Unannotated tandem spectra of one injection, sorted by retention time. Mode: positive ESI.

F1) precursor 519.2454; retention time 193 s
{"peakList": [[517.7137, 176], [517.2329, 420], [516.7228, 557], [514.3246, 163], [514.2457, 354], [513.9108, 369], [513.5829, 519], [513.2446, 843], [508.7000, 183], [502.7250, 176], [469.3476, 218], [465.1836, 213], [449.7162, 156], [444.9277, 161], [432.1142, 173], [415.2047, 223], [406.2036, 203], [405.8641, 260], [397.1188, 178], [344.8164, 190], [315.1714, 237], [314.1745, 438], [274.1180, 309], [217.1216, 999], [213.1263, 183], [207.1250, 218], [199.1070, 183], [159.0968, 237]]}

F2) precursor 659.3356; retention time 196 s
{"peakList": [[560.2781, 42], [498.0572, 44], [489.2759, 91], [486.9240, 53], [454.8862, 42], [438.4415, 46], [431.7116, 49], [431.4749, 47], [416.1422, 42], [396.7086, 46], [392.1927, 75], [357.0042, 49], [269.1606, 62], [268.1911, 44], [268.1606, 95], [249.1225, 52], [249.0930, 54], [246.1619, 59], [246.1130, 116], [245.1128, 999], [227.1166, 46], [223.1437, 46], [218.1321, 62], [217.1331, 193], [195.0781, 44], [171.1109, 105], [162.0194, 43], [147.0823, 55]]}

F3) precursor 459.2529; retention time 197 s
{"peakList": [[450.1749, 81], [373.8989, 87], [361.1984, 146], [360.1951, 436], [358.2817, 96], [332.8152, 82], [325.7378, 107], [308.6848, 88], [307.1081, 93], [299.1603, 81], [285.2044, 90], [283.1766, 87], [264.1470, 230], [263.1389, 999], [261.8629, 88], [258.7724, 85], [257.1538, 91], [256.9110, 106], [249.1547, 79], [249.0149, 91], [241.9755, 85], [240.0887, 79], [238.1466, 90], [208.9995, 85], [197.1248, 130], [169.1341, 400], [167.1337, 84], [149.1037, 94]]}

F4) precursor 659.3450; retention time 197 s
{"peakList": [[560.9848, 27], [512.8444, 24], [511.2137, 24], [494.2714, 27], [489.2478, 97], [488.4405, 25], [479.0070, 25], [441.2805, 27], [397.7139, 24], [392.1783, 98], [385.9218, 25], [365.1518, 25], [316.1633, 39], [313.8336, 24], [273.1627, 56], [268.1762, 111], [247.1178, 48], [246.1118, 127], [245.1129, 999], [227.1015, 34], [218.1343, 87], [217.1332, 211], [198.9839, 23], [195.0194, 24], [171.1188, 23], [169.1151, 38], [154.9535, 25], [145.0487, 24]]}

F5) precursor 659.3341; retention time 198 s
{"peakList": [[626.7009, 46], [496.6742, 45], [495.0555, 40], [490.2328, 56], [489.2496, 73], [488.4780, 61], [482.5247, 44], [415.2140, 41], [392.2101, 56], [378.9879, 42], [351.6986, 42], [344.2057, 43], [324.9207, 45], [294.8333, 48], [282.1390, 48], [268.1757, 135], [246.1318, 155], [246.1169, 113], [245.1140, 999], [235.1054, 39], [219.1460, 60], [219.0619, 46], [217.1337, 317], [175.0823, 45], [174.1263, 68], [171.1095, 73], [169.1048, 70], [151.0589, 40]]}

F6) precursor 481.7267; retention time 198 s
{"peakList": [[442.2230, 119], [428.2547, 115], [401.1919, 67], [400.2390, 76], [400.1908, 123], [365.7081, 108], [342.2177, 97], [322.8331, 69], [308.1784, 70], [264.1379, 171], [263.1380, 999], [255.1724, 103], [243.1351, 169], [235.1150, 68], [225.1204, 125], [217.1340, 85], [217.0784, 108], [215.1370, 232], [197.1311, 259], [192.1282, 83], [192.1037, 154], [189.1181, 67], [189.0811, 168], [183.1476, 164], [171.0803, 67], [155.0825, 140], [154.0507, 72], [145.0503, 106]]}

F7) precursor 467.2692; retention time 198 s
{"peakList": [[431.9388, 120], [408.7344, 124], [390.1926, 122], [389.1793, 503], [375.7645, 134], [375.7194, 461], [375.2096, 999], [358.7059, 122], [355.1765, 122], [325.1790, 150], [324.8875, 150], [322.1407, 118], [316.6865, 116], [315.6811, 187], [298.9106, 166], [295.9625, 156], [292.1379, 120], [237.9836, 120], [235.1367, 185], [226.1177, 399], [221.1330, 122], [213.1288, 128], [202.0785, 150], [201.1293, 203], [198.1273, 126], [185.1292, 337], [169.1356, 130], [157.1342, 790]]}

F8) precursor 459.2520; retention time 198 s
{"peakList": [[415.0104, 112], [375.1701, 136], [374.0476, 97], [364.8856, 97], [360.1859, 675], [354.7469, 153], [323.1561, 100], [313.7166, 102], [312.7948, 125], [310.0713, 100], [300.0871, 99], [295.8701, 104], [294.9212, 134], [283.1141, 115], [271.9907, 97], [264.8803, 108], [264.1415, 167], [263.1363, 999], [245.1343, 95], [236.0563, 104], [226.1287, 126], [218.1332, 97], [198.8611, 95], [197.1284, 115], [169.1429, 125], [159.0870, 119], [155.9973, 108], [149.1122, 97]]}

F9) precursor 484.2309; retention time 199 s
{"peakList": [[482.2405, 274], [441.7224, 238], [433.2135, 195], [432.7089, 215], [429.2650, 226], [424.2082, 187], [417.7199, 193], [402.1967, 241], [397.0401, 182], [396.1993, 190], [384.2099, 178], [359.7136, 276], [353.1851, 269], [342.2127, 268], [341.7194, 746], [321.2169, 213], [320.7133, 211], [264.1501, 327], [263.1369, 999], [243.1293, 274], [225.1250, 180], [216.1432, 244], [215.1442, 424], [197.1286, 558], [192.0986, 583], [189.1261, 196], [185.1644, 272], [145.0509, 657]]}

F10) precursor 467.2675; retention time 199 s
{"peakList": [[392.7810, 145], [390.1874, 128], [389.1816, 209], [376.2120, 188], [375.7401, 195], [375.2694, 128], [375.2141, 708], [366.6909, 133], [366.2021, 243], [359.0926, 138], [358.1914, 149], [357.6962, 130], [324.6917, 181], [319.0855, 160], [292.1300, 154], [279.2504, 130], [263.0289, 154], [255.8957, 131], [248.1572, 172], [230.1075, 131], [226.1242, 263], [213.1271, 133], [202.0854, 158], [185.1288, 197], [177.9664, 147], [177.1237, 137], [158.1490, 193], [157.1336, 999]]}

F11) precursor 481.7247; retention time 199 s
{"peakList": [[479.2339, 104], [473.2608, 117], [458.7367, 91], [458.2501, 84], [448.7421, 95], [428.2684, 258], [400.1953, 132], [393.0150, 105], [365.1612, 100], [359.7141, 125], [342.2374, 94], [321.1560, 108], [300.1660, 97], [264.1431, 84], [263.1363, 999], [234.1286, 89], [228.1190, 83], [227.1749, 89], [225.1224, 120], [215.1358, 166], [197.1329, 166], [192.1002, 192], [191.1157, 98], [189.1137, 108], [189.0858, 181], [181.0601, 123], [174.0955, 87], [145.0576, 172]]}

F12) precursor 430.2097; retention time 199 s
{"peakList": [[419.7184, 100], [418.7186, 179], [418.2054, 123], [417.7123, 131], [409.7578, 106], [397.0553, 90], [385.7162, 93], [384.7049, 89], [384.2053, 125], [353.1865, 95], [337.0232, 110], [302.1594, 100], [277.0047, 110], [264.1420, 215], [263.1440, 345], [233.1583, 120], [230.1682, 136], [230.1154, 89], [225.1272, 95], [219.1336, 151], [216.0982, 123], [215.1438, 115], [202.0890, 116], [198.1394, 189], [197.1285, 999], [192.1054, 285], [185.1688, 164], [173.1283, 105]]}

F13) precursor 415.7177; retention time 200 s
{"peakList": [[408.1942, 112], [389.1914, 327], [359.1188, 145], [357.1802, 98], [342.1940, 120], [341.1603, 108], [329.1821, 119], [298.1437, 97], [294.1508, 210], [246.1430, 110], [244.0950, 292], [239.1306, 103], [230.1211, 137], [229.1234, 275], [228.1333, 429], [226.1190, 330], [226.0811, 162], [218.8443, 133], [212.1321, 140], [211.1051, 226], [201.1224, 769], [200.1333, 149], [199.0783, 164], [185.0596, 120], [183.1133, 999], [180.1203, 100], [156.1030, 162], [147.1224, 100]]}

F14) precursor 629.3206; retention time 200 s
{"peakList": [[537.7643, 143], [537.3496, 109], [537.2668, 145], [529.2582, 206], [528.7561, 614], [528.2603, 837], [520.2823, 110], [519.7612, 125], [519.2515, 227], [456.2334, 136], [448.2382, 184], [447.7335, 482], [447.2381, 999], [438.2277, 230], [429.7346, 190], [429.2247, 178], [414.7125, 232], [414.2211, 328], [389.1933, 111], [372.1768, 144], [244.1266, 360], [243.1369, 114], [227.1206, 109], [226.1164, 321], [225.1225, 105], [192.0975, 127], [185.1269, 333], [157.1350, 555]]}

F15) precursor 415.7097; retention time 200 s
{"peakList": [[393.2034, 158], [355.2018, 152], [345.1782, 130], [342.2162, 186], [342.1927, 128], [330.9019, 130], [324.1846, 216], [316.1648, 135], [297.1468, 133], [295.8847, 137], [294.1438, 257], [263.1225, 128], [258.9457, 135], [246.0780, 154], [244.1024, 130], [229.1268, 199], [229.1078, 227], [228.1366, 701], [216.0943, 287], [212.0847, 133], [211.1068, 385], [203.1862, 148], [202.1627, 143], [202.1270, 135], [201.1238, 999], [198.1301, 180], [183.1094, 973], [155.1198, 210]]}

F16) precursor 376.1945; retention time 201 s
{"peakList": [[361.1827, 64], [360.6905, 60], [360.2012, 68], [356.1701, 50], [355.6856, 45], [355.1663, 171], [353.1762, 49], [337.1625, 83], [321.1928, 53], [289.1542, 55], [264.1407, 157], [263.1397, 999], [251.1525, 92], [244.1292, 53], [242.1516, 59], [234.1213, 69], [226.1154, 161], [225.1238, 149], [217.1283, 45], [215.1385, 147], [198.1503, 44], [198.1281, 125], [198.0858, 70], [197.1313, 573], [181.0582, 45], [176.1169, 54], [171.1156, 55], [166.0580, 51]]}

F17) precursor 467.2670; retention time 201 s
{"peakList": [[405.2698, 101], [390.1871, 137], [389.1806, 402], [388.1659, 85], [382.1291, 93], [376.2084, 125], [375.7111, 391], [375.2108, 587], [367.1723, 88], [366.6930, 256], [366.2023, 126], [325.1809, 95], [324.6865, 121], [252.1387, 101], [249.1636, 87], [243.1948, 102], [242.1899, 114], [230.0191, 85], [227.1212, 150], [226.1159, 558], [213.1230, 211], [202.0822, 210], [198.1236, 127], [185.1322, 418], [180.9972, 108], [158.1368, 104], [157.1361, 999], [153.1034, 87]]}

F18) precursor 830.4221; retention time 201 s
{"peakList": [[700.3848, 206], [586.3054, 229], [585.2832, 269], [568.2780, 214], [557.2988, 216], [486.2359, 229], [473.2349, 259], [472.2031, 473], [471.2176, 445], [456.2558, 283], [455.1942, 251], [438.2448, 287], [375.1929, 243], [359.1475, 194], [359.1089, 216], [358.1293, 243], [357.1781, 508], [342.2012, 380], [324.1857, 279], [246.1404, 310], [244.1134, 275], [244.0910, 679], [229.1192, 888], [228.1325, 453], [211.1027, 245], [201.1267, 999], [183.1117, 467], [156.1007, 332]]}

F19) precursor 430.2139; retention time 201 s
{"peakList": [[415.2728, 324], [397.0563, 196], [396.1918, 208], [382.8723, 174], [375.2126, 169], [370.6784, 169], [316.1573, 169], [268.9048, 188], [265.9799, 177], [263.7047, 188], [263.1417, 999], [245.1278, 177], [244.1249, 169], [233.1494, 266], [226.1140, 205], [225.1256, 277], [222.1272, 177], [219.1348, 183], [218.0795, 202], [213.1678, 244], [202.0874, 208], [201.1174, 224], [197.1518, 459], [197.1285, 650], [194.1149, 174], [192.1004, 504], [185.1628, 257], [181.0654, 196]]}

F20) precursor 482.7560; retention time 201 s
{"peakList": [[448.8091, 187], [429.2621, 252], [428.2619, 999], [417.1507, 151], [384.2192, 200], [374.7195, 223], [360.2133, 391], [359.7159, 835], [341.7580, 180], [341.7092, 590], [321.2752, 140], [272.1652, 220], [264.1432, 239], [263.1380, 873], [260.1795, 162], [255.1783, 160], [234.1350, 149], [227.1763, 297], [225.1833, 144], [213.1686, 151], [197.1276, 151], [189.0867, 313], [185.1708, 454], [181.0568, 171], [175.1231, 220], [169.1323, 180], [155.0805, 166], [145.0496, 261]]}

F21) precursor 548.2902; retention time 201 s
{"peakList": [[514.2780, 197], [456.7356, 458], [456.2303, 435], [447.8208, 223], [447.7295, 653], [447.2841, 306], [447.2278, 948], [438.7334, 288], [438.2248, 539], [429.7177, 250], [429.2586, 167], [414.2144, 162], [410.2330, 157], [408.9408, 154], [405.7127, 190], [399.3008, 152], [392.3560, 172], [381.2062, 215], [358.9493, 154], [339.1451, 170], [249.8605, 164], [226.1191, 278], [202.0886, 223], [198.1209, 195], [197.1341, 182], [185.1337, 326], [183.1203, 243], [157.1329, 999]]}

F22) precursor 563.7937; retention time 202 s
{"peakList": [[563.7975, 447], [560.3531, 157], [555.3010, 257], [554.7967, 267], [524.7819, 318], [511.2099, 138], [495.8210, 173], [464.2056, 194], [463.8791, 140], [443.0000, 234], [433.7967, 157], [423.7374, 248], [421.1281, 140], [396.6905, 147], [396.0797, 159], [345.8775, 136], [339.1044, 136], [278.0909, 145], [264.1581, 168], [264.1276, 215], [263.1383, 999], [244.7877, 143], [243.1288, 253], [234.1412, 154], [216.0957, 208], [215.1413, 681], [197.1251, 157], [176.1252, 140]]}

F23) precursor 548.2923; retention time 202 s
{"peakList": [[457.8228, 145], [457.7457, 137], [457.2279, 131], [456.7437, 154], [456.2412, 837], [448.2265, 178], [447.7376, 655], [447.2374, 999], [442.8784, 143], [438.7218, 399], [438.2299, 303], [429.7439, 197], [420.2304, 258], [414.7149, 160], [414.2214, 141], [389.1797, 154], [231.1777, 172], [230.1412, 151], [226.1199, 360], [203.0878, 190], [202.0857, 168], [201.1208, 158], [198.1304, 145], [192.1018, 188], [185.1281, 217], [163.0601, 195], [157.1360, 485], [154.0070, 154]]}

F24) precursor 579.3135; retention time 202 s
{"peakList": [[541.3340, 224], [488.7750, 259], [482.5531, 148], [428.2630, 452], [422.1755, 175], [421.1628, 742], [407.2359, 161], [404.1490, 194], [371.2502, 140], [369.7460, 324], [369.2383, 370], [294.1401, 148], [293.1423, 247], [292.1252, 999], [275.0972, 334], [264.1310, 157], [258.1106, 265], [255.1467, 176], [252.1575, 176], [202.0852, 397], [195.0708, 178], [182.0996, 351], [181.0993, 746], [175.1231, 151], [169.1343, 238], [164.0684, 153], [155.0814, 514], [147.0445, 466]]}

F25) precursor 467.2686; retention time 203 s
{"peakList": [[459.2659, 53], [422.2578, 73], [390.1832, 57], [389.1802, 281], [382.2576, 82], [376.2150, 67], [375.7152, 510], [375.2781, 75], [375.2093, 583], [367.7982, 53], [366.7030, 192], [366.2040, 58], [361.2375, 84], [344.2252, 64], [326.1475, 52], [325.1886, 92], [324.6933, 112], [316.8841, 57], [248.1584, 206], [246.1267, 53], [227.1293, 106], [226.1197, 248], [213.1299, 104], [202.0853, 134], [198.1235, 157], [185.1312, 194], [158.1517, 53], [157.1344, 999]]}

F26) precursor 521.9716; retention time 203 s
{"peakList": [[514.7705, 129], [503.2935, 151], [502.1477, 119], [478.4860, 178], [470.7781, 135], [461.2188, 117], [456.4162, 115], [437.2141, 115], [435.3238, 115], [433.8745, 123], [428.8317, 131], [423.4710, 147], [407.7844, 115], [406.2558, 141], [356.7981, 129], [324.2609, 147], [299.7930, 157], [299.0517, 143], [272.9951, 137], [252.9967, 115], [244.1287, 999], [228.1344, 121], [225.0495, 115], [221.8760, 135], [203.1297, 115], [197.1627, 123], [183.1510, 194], [147.0780, 230]]}

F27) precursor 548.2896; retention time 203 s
{"peakList": [[456.7507, 300], [456.2373, 444], [448.2279, 241], [447.7635, 305], [447.7320, 387], [447.3151, 148], [447.2299, 999], [439.2280, 142], [438.7276, 169], [438.2993, 133], [438.2242, 379], [438.1380, 165], [420.7239, 138], [420.2154, 148], [414.2103, 303], [411.7676, 148], [406.1160, 138], [389.1818, 135], [324.1716, 190], [244.1646, 161], [236.8100, 155], [236.1113, 159], [236.0642, 148], [230.1103, 163], [226.1323, 161], [212.1279, 135], [183.1116, 167], [157.1346, 188]]}

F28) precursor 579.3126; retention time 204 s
{"peakList": [[579.3057, 65], [570.7961, 71], [541.3442, 117], [497.7858, 69], [489.2743, 76], [429.2686, 90], [428.2586, 322], [422.1696, 94], [421.2493, 102], [421.1714, 363], [404.1366, 75], [369.7252, 84], [369.2370, 213], [293.1368, 176], [292.1247, 999], [275.1422, 65], [275.1016, 167], [264.1330, 158], [258.1087, 141], [241.0784, 82], [201.1202, 60], [197.1258, 93], [182.1066, 81], [181.0981, 575], [173.0928, 112], [169.1348, 235], [155.0833, 85], [147.0454, 107]]}

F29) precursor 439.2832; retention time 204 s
{"peakList": [[359.2581, 80], [357.1348, 89], [334.0423, 86], [331.8448, 85], [329.0056, 81], [327.2106, 203], [326.2078, 430], [314.0732, 111], [313.9818, 78], [310.0609, 100], [308.8632, 78], [284.0368, 97], [264.1332, 117], [263.1369, 138], [251.0153, 109], [230.1614, 218], [229.1534, 999], [226.9492, 100], [221.0547, 78], [211.1469, 80], [210.0515, 83], [208.0329, 101], [195.1134, 157], [184.0658, 78], [183.1548, 250], [183.0213, 97], [172.1084, 78], [155.9774, 83]]}

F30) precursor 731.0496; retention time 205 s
{"peakList": [[659.3678, 107], [643.1800, 96], [642.9938, 89], [617.6619, 130], [602.5760, 89], [588.8171, 98], [521.4512, 90], [514.7701, 110], [505.2473, 90], [504.2560, 160], [500.3059, 110], [482.3013, 129], [376.2335, 123], [370.2198, 111], [250.1215, 123], [245.1252, 151], [244.1325, 999], [234.1036, 121], [231.1196, 100], [230.1198, 113], [227.1286, 102], [201.1207, 164], [198.1256, 129], [191.1156, 101], [183.1131, 93], [169.1389, 161], [159.1123, 187], [147.0780, 236]]}

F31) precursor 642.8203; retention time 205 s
{"peakList": [[619.2748, 30], [531.6506, 29], [530.0718, 32], [442.7356, 55], [401.2230, 29], [401.1934, 33], [385.7051, 29], [347.1963, 32], [303.1359, 114], [302.2075, 35], [302.1336, 999], [284.1460, 30], [284.1225, 51], [279.1405, 37], [269.1247, 41], [263.1301, 29], [254.8723, 29], [246.1514, 34], [245.1379, 38], [244.1625, 38], [244.1283, 236], [241.1312, 137], [228.1319, 41], [215.1400, 89], [171.0985, 35], [164.0844, 35], [155.0815, 74], [145.0483, 40]]}

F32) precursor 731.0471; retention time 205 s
{"peakList": [[625.4905, 96], [610.2845, 95], [584.4435, 109], [571.7571, 149], [543.3228, 123], [492.7821, 106], [482.3350, 98], [412.0351, 117], [387.2329, 101], [382.0126, 109], [347.8328, 103], [335.0181, 99], [329.2216, 98], [318.0654, 107], [291.6849, 98], [286.8417, 99], [245.1293, 177], [244.1307, 999], [234.1016, 96], [226.1159, 121], [217.0826, 104], [216.1320, 196], [192.0986, 118], [187.1073, 113], [183.1472, 93], [159.1156, 238], [153.1053, 95], [147.0766, 210]]}

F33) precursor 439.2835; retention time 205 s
{"peakList": [[437.2336, 64], [403.4738, 53], [347.6849, 71], [340.1532, 52], [339.0904, 52], [335.0889, 52], [327.2146, 82], [326.2245, 168], [281.0841, 52], [276.9909, 51], [275.1814, 51], [253.0571, 52], [239.1370, 61], [230.1595, 87], [229.1551, 999], [229.0542, 53], [222.0019, 57], [212.1260, 55], [211.1554, 121], [198.9750, 68], [195.1112, 51], [183.1511, 227], [183.0734, 51], [176.0906, 61], [167.1248, 72], [156.9613, 58], [151.1293, 61], [147.0762, 61]]}

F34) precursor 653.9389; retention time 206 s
{"peakList": [[652.4153, 229], [594.6168, 73], [566.8491, 80], [515.3105, 81], [440.2587, 360], [436.2538, 71], [435.2202, 80], [432.3664, 86], [409.2932, 74], [355.1684, 82], [328.1754, 79], [314.1649, 81], [302.1410, 81], [288.1946, 86], [285.0047, 73], [269.1353, 80], [246.1408, 158], [245.1236, 81], [244.1291, 999], [231.1305, 114], [228.1292, 73], [226.1135, 74], [213.1688, 87], [197.1262, 135], [192.1053, 102], [185.1651, 215], [169.1288, 96], [147.0777, 216]]}

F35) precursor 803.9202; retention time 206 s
{"peakList": [[705.8927, 47], [695.8812, 48], [682.4045, 45], [654.1635, 50], [651.2145, 45], [634.3281, 43], [588.2915, 46], [586.3381, 42], [575.9254, 42], [574.6693, 44], [556.2522, 44], [441.2788, 58], [440.2499, 156], [438.2264, 42], [325.1902, 44], [281.1455, 59], [277.1283, 45], [250.9250, 66], [245.1326, 151], [244.1290, 999], [226.1142, 62], [216.0967, 95], [209.1340, 53], [198.1396, 61], [192.1001, 86], [183.1175, 70], [173.1283, 99], [147.0769, 156]]}

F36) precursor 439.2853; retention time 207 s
{"peakList": [[407.6629, 83], [387.2266, 74], [379.1524, 97], [349.7982, 80], [345.0985, 74], [327.2088, 190], [326.2028, 693], [308.6858, 72], [305.1306, 79], [296.7369, 81], [286.1750, 76], [285.1672, 88], [284.8790, 72], [280.1451, 72], [277.1120, 76], [263.8928, 74], [258.1874, 74], [251.1726, 73], [240.1527, 91], [240.1248, 73], [230.1622, 223], [229.1549, 999], [211.1422, 199], [184.1542, 115], [183.1491, 305], [177.1127, 72], [151.0988, 89], [150.9806, 79]]}

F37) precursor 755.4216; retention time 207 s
{"peakList": [[624.3282, 92], [586.3482, 137], [586.3130, 119], [585.4276, 83], [585.3256, 501], [568.3106, 85], [554.4138, 81], [525.2725, 156], [511.2712, 83], [497.2654, 93], [470.2651, 110], [455.2471, 94], [455.2244, 103], [454.2227, 610], [426.2505, 92], [426.2212, 88], [372.1914, 99], [357.1654, 151], [356.1630, 129], [355.1640, 999], [258.1106, 144], [240.0927, 84], [227.1200, 90], [226.1652, 108], [226.1160, 709], [198.1395, 100], [198.1211, 104], [167.0796, 99]]}

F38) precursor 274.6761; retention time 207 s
{"peakList": [[273.1591, 186], [271.2063, 286], [271.1824, 222], [270.1907, 300], [263.1400, 303], [262.1788, 127], [259.1489, 127], [257.0296, 137], [253.2251, 154], [253.1620, 828], [229.1554, 151], [225.1694, 142], [211.1394, 161], [209.1509, 139], [202.1643, 142], [196.1081, 137], [194.1186, 208], [192.0380, 127], [191.0154, 156], [185.1032, 454], [183.1499, 134], [176.9879, 122], [175.1217, 999], [169.1833, 213], [166.1268, 127], [166.0844, 144], [156.9647, 125], [154.1039, 134]]}

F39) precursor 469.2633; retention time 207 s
{"peakList": [[426.2528, 51], [420.2747, 63], [398.2583, 43], [390.1813, 46], [389.1802, 129], [385.2083, 67], [376.2083, 53], [375.7069, 52], [375.2067, 84], [373.8417, 46], [358.9791, 74], [296.1944, 182], [268.2018, 44], [266.0067, 44], [235.1100, 52], [230.1157, 264], [226.1149, 61], [222.0940, 62], [214.1572, 68], [213.1244, 999], [213.0811, 74], [207.0165, 46], [198.1159, 50], [197.1326, 90], [185.1313, 64], [176.9879, 44], [169.1339, 98], [157.1346, 183]]}

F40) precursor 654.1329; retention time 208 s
{"peakList": [[652.3291, 71], [651.6609, 77], [591.3342, 79], [566.3171, 74], [440.2551, 167], [435.1915, 64], [427.2408, 74], [417.1642, 74], [389.1827, 65], [378.6719, 64], [279.1412, 96], [271.1755, 76], [245.1543, 186], [245.1320, 224], [244.1286, 999], [244.0897, 66], [227.0956, 88], [226.1561, 76], [226.1197, 93], [213.1611, 116], [197.1328, 65], [195.1226, 104], [173.1067, 65], [170.0139, 68], [169.1292, 100], [159.0993, 65], [147.0772, 205], [145.0499, 180]]}

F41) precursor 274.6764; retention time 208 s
{"peakList": [[271.1667, 123], [270.1905, 136], [264.1411, 76], [263.1386, 195], [259.1507, 75], [254.1732, 143], [253.1668, 537], [246.1102, 73], [235.8805, 59], [229.1488, 89], [213.0744, 70], [211.1421, 67], [211.0079, 61], [205.0259, 94], [194.1133, 101], [185.1024, 152], [183.1615, 62], [183.1298, 69], [182.2024, 63], [180.1519, 84], [180.0599, 67], [179.9839, 61], [175.1176, 999], [167.0907, 117], [166.0853, 68], [158.0968, 186], [157.0214, 74], [156.1180, 107]]}

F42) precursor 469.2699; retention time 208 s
{"peakList": [[467.1316, 76], [397.2506, 119], [395.2723, 116], [393.8143, 110], [390.1818, 100], [375.7063, 123], [375.2214, 121], [369.1440, 72], [341.2689, 76], [331.1672, 85], [325.1786, 82], [298.1699, 84], [296.1961, 88], [248.1536, 94], [242.1851, 87], [231.1352, 96], [230.1127, 324], [226.1180, 85], [219.1272, 79], [214.1273, 133], [213.1229, 999], [212.1071, 77], [202.1173, 93], [197.1514, 97], [197.1301, 210], [167.0908, 80], [157.1324, 194], [157.0636, 95]]}

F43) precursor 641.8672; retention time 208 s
{"peakList": [[556.9677, 70], [543.5009, 59], [537.3942, 57], [521.6772, 64], [513.3141, 71], [406.2523, 70], [371.2614, 64], [304.1346, 91], [303.1394, 93], [302.1327, 748], [286.1550, 78], [269.1209, 65], [245.1481, 94], [245.1252, 133], [244.1296, 999], [241.1385, 171], [227.1017, 100], [226.1149, 57], [216.1003, 88], [215.1396, 84], [214.1192, 57], [201.1200, 110], [199.1037, 59], [196.1092, 78], [185.1633, 84], [183.1431, 63], [173.1283, 195], [147.0919, 60]]}

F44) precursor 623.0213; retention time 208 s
{"peakList": [[621.3195, 161], [603.2968, 186], [585.3099, 169], [569.3188, 166], [517.2816, 238], [514.7687, 243], [514.2740, 250], [476.9245, 156], [458.3428, 208], [451.1796, 191], [428.3351, 196], [427.7450, 203], [415.0247, 169], [397.8305, 179], [355.1643, 228], [263.1505, 156], [245.1284, 226], [244.1304, 999], [237.1253, 221], [235.1236, 154], [231.1276, 174], [226.1311, 156], [222.1182, 183], [217.1336, 292], [212.1017, 211], [198.1093, 288], [168.0820, 154], [158.1025, 171]]}

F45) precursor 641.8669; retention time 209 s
{"peakList": [[470.7802, 31], [440.2855, 24], [440.2446, 31], [303.1324, 23], [302.1357, 162], [246.1281, 25], [245.1305, 97], [244.1294, 999], [241.1343, 21], [216.1027, 22], [201.1262, 35], [181.0618, 26], [173.1275, 112], [155.0828, 29], [147.0954, 25], [147.0747, 55]]}

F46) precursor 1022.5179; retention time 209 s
{"peakList": [[986.4856, 335], [808.4481, 252], [807.5322, 239], [807.4324, 487], [806.5645, 133], [806.4911, 344], [806.4272, 853], [776.4771, 257], [776.4149, 457], [698.3939, 273], [675.3370, 229], [645.3065, 130], [594.2711, 146], [585.3199, 187], [577.2524, 130], [517.2396, 125], [397.1801, 130], [261.1586, 177], [230.1393, 322], [226.1333, 162], [212.1526, 200], [212.1262, 343], [211.1118, 130], [194.1187, 999], [176.1164, 188], [167.0857, 140], [164.1083, 702], [156.0661, 117]]}

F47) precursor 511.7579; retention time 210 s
{"peakList": [[436.2318, 858], [418.2193, 229], [407.8242, 199], [355.1983, 229], [355.1619, 306], [351.1814, 260], [331.6676, 303], [319.1539, 215], [317.1880, 229], [305.1601, 383], [291.1705, 202], [282.1373, 202], [267.1376, 202], [266.1386, 255], [261.1564, 324], [251.1339, 231], [231.1728, 999], [230.1353, 547], [226.1291, 199], [212.1298, 834], [211.1424, 359], [194.1194, 792], [183.1180, 351], [166.1209, 234], [164.1117, 497], [155.0941, 290], [151.0974, 197], [145.0571, 537]]}

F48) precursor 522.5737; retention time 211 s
{"peakList": [[507.2043, 302], [500.2096, 246], [499.4071, 206], [496.7473, 454], [472.7226, 310], [470.2639, 337], [464.2648, 216], [462.8728, 238], [455.2279, 262], [439.7286, 483], [401.2882, 240], [401.2228, 208], [362.6986, 227], [361.7188, 222], [355.1516, 294], [340.6911, 214], [263.1336, 577], [246.1630, 240], [245.0718, 521], [231.1175, 294], [217.0827, 999], [199.0678, 337], [198.0914, 235], [192.1033, 200], [189.1195, 232], [185.1635, 248], [148.0733, 230], [145.0537, 390]]}

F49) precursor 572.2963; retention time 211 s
{"peakList": [[550.3286, 79], [469.8305, 85], [440.0273, 78], [437.2573, 85], [426.1955, 70], [410.2526, 74], [407.0624, 78], [378.1989, 179], [357.2107, 142], [355.1538, 83], [328.1955, 66], [324.1949, 79], [322.1017, 68], [321.1365, 79], [302.2805, 72], [285.0917, 73], [261.1239, 102], [247.1095, 76], [245.1262, 74], [244.1321, 999], [235.1132, 109], [233.1601, 79], [227.1124, 82], [219.1160, 159], [192.1095, 106], [191.1279, 105], [169.1362, 75], [147.0776, 123]]}

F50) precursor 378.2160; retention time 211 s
{"peakList": [[357.1665, 147], [356.1969, 154], [356.1569, 133], [355.1630, 839], [339.1672, 207], [338.1413, 129], [336.1639, 125], [327.1822, 168], [324.3542, 121], [297.1070, 119], [294.1440, 170], [282.9448, 147], [258.1093, 143], [253.1848, 164], [241.0807, 319], [240.1174, 156], [234.8149, 150], [230.1042, 117], [227.1165, 125], [226.1205, 999], [212.0598, 131], [209.0932, 160], [198.1218, 329], [197.1261, 147], [196.1031, 266], [180.0127, 139], [151.9904, 125], [147.1150, 168]]}

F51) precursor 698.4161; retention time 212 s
{"peakList": [[586.3218, 330], [585.3349, 263], [568.3318, 138], [567.3083, 281], [539.3452, 168], [470.2701, 145], [469.2503, 200], [468.2957, 159], [468.2448, 999], [455.2512, 148], [454.2343, 360], [426.2327, 189], [359.1338, 112], [357.2076, 119], [357.1757, 157], [356.1711, 148], [355.1650, 529], [339.2141, 343], [321.1878, 216], [258.1115, 246], [230.1145, 158], [227.1166, 133], [226.1188, 601], [211.1429, 624], [183.1682, 135], [183.1459, 230], [171.0904, 113], [167.0851, 152]]}

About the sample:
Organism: Pseudomonas psychrophila
Method: Bruker compact qTOF, 90% methanol
Medium: 10% cheese curd agar
Strain: JB418
Extract: acetonitrile
Study: 20200311 Pseudomonas psychrophila sp JB418 MS2
